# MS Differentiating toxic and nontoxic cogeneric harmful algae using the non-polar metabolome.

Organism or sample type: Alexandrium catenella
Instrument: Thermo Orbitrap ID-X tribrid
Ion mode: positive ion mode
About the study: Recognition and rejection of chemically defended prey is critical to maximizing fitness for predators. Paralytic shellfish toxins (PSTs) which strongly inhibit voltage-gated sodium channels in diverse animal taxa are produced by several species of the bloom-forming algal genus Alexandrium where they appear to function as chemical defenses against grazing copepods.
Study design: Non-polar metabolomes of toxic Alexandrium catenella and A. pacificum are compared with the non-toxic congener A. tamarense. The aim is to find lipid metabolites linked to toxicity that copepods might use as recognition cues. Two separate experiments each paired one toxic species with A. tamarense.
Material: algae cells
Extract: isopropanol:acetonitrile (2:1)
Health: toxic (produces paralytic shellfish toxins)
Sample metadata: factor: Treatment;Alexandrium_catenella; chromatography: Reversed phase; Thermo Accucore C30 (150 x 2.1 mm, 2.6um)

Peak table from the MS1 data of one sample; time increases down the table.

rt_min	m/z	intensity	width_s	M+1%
7.68	1525.421	9.7e5	3	-
7.68	1496.093	8.1e5	3	107
7.68	1799.417	7.9e5	5	-
7.68	848.771	7.1e5	2	-
7.68	1020.802	5.6e5	3	-
7.69	870.755	3.4e6	4	82
7.69	1132.854	1.7e6	7	74
7.69	1570.489	6.6e5	2	-
7.70	1572.124	4.4e6	3	105
7.70	854.723	4.0e6	4	49
7.70	821.663	3.0e6	3	65
7.70	1433.015	2.8e6	3	77
7.70	1667.412	2.1e6	3	103
7.70	1641.397	2.0e6	4	152
7.70	1526.421	1.5e6	3	124
7.70	1458.077	1.5e6	3	111
7.70	1615.383	8.3e5	3	87
7.70	1723.386	7.8e5	4	-
7.70	830.724	6.4e5	2	-
7.72	880.739	2.9e6	6	64
7.72	1743.443	2.4e6	8	-
7.72	952.797	1.2e6	7	68
7.72	857.738	4.5e5	4	-
7.73	923.710	3.5e6	5	69
7.73	946.807	2.7e6	4	64
7.73	920.791	2.2e6	4	46
7.73	824.734	1.8e6	3	36
7.73	973.805	1.7e6	4	88
7.73	1901.465	7.1e5	3	-
7.73	812.762	6.1e5	5	-
7.74	949.726	1.7e6	4	62
7.75	1971.537	2.3e6	4	173
7.75	1051.852	1.0e6	4	-
7.75	495.441	9.0e5	7	-
7.75	1010.817	8.4e5	6	90
7.75	1022.817	4.0e6	4	67
7.75	1717.428	3.2e6	4	89
7.75	1021.797	2.7e6	4	-
7.75	173.448	2.3e6	3	-
7.75	1691.413	2.0e6	4	130
7.75	851.789	1.3e6	4	-
7.75	1924.461	8.4e5	2	148
7.75	1951.480	7.0e5	4	-
7.75	960.253	6.8e5	4	-
7.75	966.840	4.7e5	3	-
7.76	999.741	4.4e6	6	55
7.76	836.770	3.8e6	5	69
7.76	824.771	3.0e6	5	38
7.76	850.786	1.5e6	7	-
7.76	1893.491	1.5e6	3	136
7.76	1009.796	1.1e6	4	73
7.76	1005.858	9.8e5	4	-
7.76	745.632	8.4e5	4	-
7.77	1845.489	2.5e6	7	151
7.77	1050.849	1.7e6	4	-
7.77	623.503	1.5e6	5	31
7.77	983.789	6.2e5	5	-
7.78	1744.447	3.2e6	7	52
7.78	1134.870	1.8e6	5	63
7.78	986.817	1.8e6	4	73
7.78	989.700	6.7e5	7	-
7.79	1794.462	3.3e6	9	94
7.79	1769.459	2.2e6	3	123
7.79	672.596	1.2e6	4	-
7.79	1001.836	1.2e6	3	-
7.79	1591.381	9.8e5	4	118
7.79	930.755	8.1e5	4	-
7.79	1824.430	7.1e5	3	140
7.79	838.777	6.2e5	3	-
7.80	1438.443	1.5e6	3	85
7.80	1472.093	1.2e6	5	135
7.80	910.786	9.0e5	3	-
7.81	1693.428	4.5e6	3	135
7.81	1719.443	4.4e6	4	115
7.81	1643.413	3.6e6	3	104
7.81	848.682	2.3e6	4	38
7.81	1617.397	2.2e6	4	116
7.81	1567.381	1.2e6	4	102
7.81	1799.419	5.4e5	4	67
7.82	820.739	2.4e6	3	59
7.82	1699.387	1.2e6	3	-
7.82	1724.397	8.1e5	4	116
7.83	804.708	3.9e6	4	60
7.83	478.389	3.2e6	6	-
7.83	1599.440	9.6e5	3	145
7.83	848.770	8.8e5	6	-
7.83	1644.507	5.6e5	3	-
7.83	889.668	4.7e5	4	-
7.84	847.679	3.5e6	4	-
7.84	797.663	3.4e6	4	68
7.84	1090.880	3.1e6	4	75
7.84	1025.757	1.9e6	3	57
7.84	1104.895	1.8e6	3	94
7.84	1046.817	1.8e6	3	62
7.84	492.405	1.6e6	6	31
7.84	1648.368	1.1e6	3	107
7.84	1622.353	1.1e6	3	77
7.84	830.724	6.6e5	4	-
7.84	1646.505	4.7e5	2	-
7.85	1160.885	1.6e6	6	77
7.85	1148.864	1.4e6	3	63
7.85	866.781	1.2e6	3	79
7.85	1447.038	1.0e6	3	80
7.85	1460.093	5.0e5	3	65
7.86	946.786	4.8e6	3	65
7.86	991.852	1.2e6	3	-
7.86	479.392	1.1e6	6	-
7.86	976.744	9.4e5	3	-
7.86	1017.867	6.3e5	3	-
7.86	1005.868	5.7e5	3	-
7.86	976.833	5.5e5	3	-
7.86	780.708	5.4e5	2	-
7.86	536.438	5.3e5	4	-
7.86	279.159	4.6e5	7	-
7.86	929.780	4.6e5	3	-
7.86	906.755	4.4e6	3	55
7.86	1040.864	3.6e6	3	66
7.86	1054.880	2.4e6	3	80
7.86	1067.883	1.3e6	3	-
7.86	1081.899	9.5e5	2	-
7.86	1651.385	4.9e5	3	-
7.87	849.694	3.9e6	4	68
7.87	872.770	3.8e6	3	61
7.87	1847.507	1.8e6	3	127
7.87	900.801	1.6e6	4	74
7.87	823.679	1.6e6	4	62
7.87	892.797	1.5e6	4	52
7.87	1072.833	1.2e6	3	80
7.87	684.650	5.7e5	3	-
7.87	1824.506	5.5e5	3	-
7.88	902.817	4.3e6	8	80
7.88	950.817	2.8e6	7	82
7.88	1726.414	1.7e6	3	104
7.88	1700.398	9.4e5	3	136
7.88	885.769	5.8e5	6	-
7.88	1594.401	5.5e5	3	-
7.89	1645.427	3.9e6	4	137
7.89	1777.434	2.1e6	7	71
7.89	1619.413	1.9e6	3	99
7.90	173.448	2.9e6	6	-
7.90	935.781	1.5e6	7	65
7.91	550.491	2.2e6	3	-
7.92	936.802	1.1e6	9	66
7.93	549.488	3.4e6	6	-
7.93	1751.419	3.4e6	5	-
7.93	173.449	2.7e6	5	-
7.93	901.716	2.4e6	8	22
7.93	780.708	1.8e6	4	-
7.93	875.701	1.6e6	6	-
7.93	856.740	1.6e6	4	-
7.93	595.472	1.6e6	4	41
7.93	887.193	9.9e5	5	-
7.93	1784.128	9.3e5	5	-
7.93	902.414	7.5e5	5	-
7.94	967.843	2.8e6	7	-
7.94	523.472	2.6e6	4	45
7.94	1693.429	2.5e6	4	107
7.94	1776.430	1.7e6	8	-
7.94	1514.462	1.6e6	3	73
7.94	1512.462	1.1e6	4	97
7.94	851.713	8.5e5	4	-
7.94	910.786	7.8e5	5	-
7.95	926.817	1.3e6	6	-
7.95	915.684	9.8e5	3	-
7.95	1850.837	8.2e5	7	-
7.96	1750.415	2.3e6	6	-
7.96	1752.423	1.7e6	5	57
7.96	1724.399	1.1e6	5	137
7.96	857.743	8.1e5	7	-
7.96	1779.445	6.3e5	15	-
7.96	338.342	4.6e5	10	-
7.97	790.765	2.9e6	3	29
7.97	954.791	1.6e6	4	67
7.97	536.438	1.1e6	6	-
7.97	764.749	1.1e6	3	47
7.97	830.724	1.0e6	3	-
7.97	851.855	6.6e5	3	-
7.97	1727.417	5.2e5	3	-
7.97	1823.505	3.1e6	4	110
7.97	766.650	2.4e6	4	-
7.97	877.870	9.4e5	3	-
7.97	1821.491	7.3e5	2	120
7.97	1163.904	6.9e5	4	-
7.97	891.886	5.8e5	3	-
7.98	1174.880	2.9e6	4	94
7.98	1030.880	2.9e6	4	87
7.98	949.796	2.8e6	6	-
7.98	951.741	2.5e6	3	47
7.98	1849.519	1.6e6	4	76
7.98	1829.465	1.1e6	3	35
7.98	1847.506	1.1e6	3	-
7.98	1802.446	1.0e6	3	136
7.98	1873.522	6.6e5	4	178
7.98	889.669	5.5e5	6	-
7.98	1002.849	5.4e5	3	-
7.99	925.726	4.8e6	4	74
7.99	1055.883	1.8e6	3	-
7.99	974.812	1.5e6	10	51
7.99	1054.880	1.4e6	4	-
7.99	1099.852	1.2e6	3	-
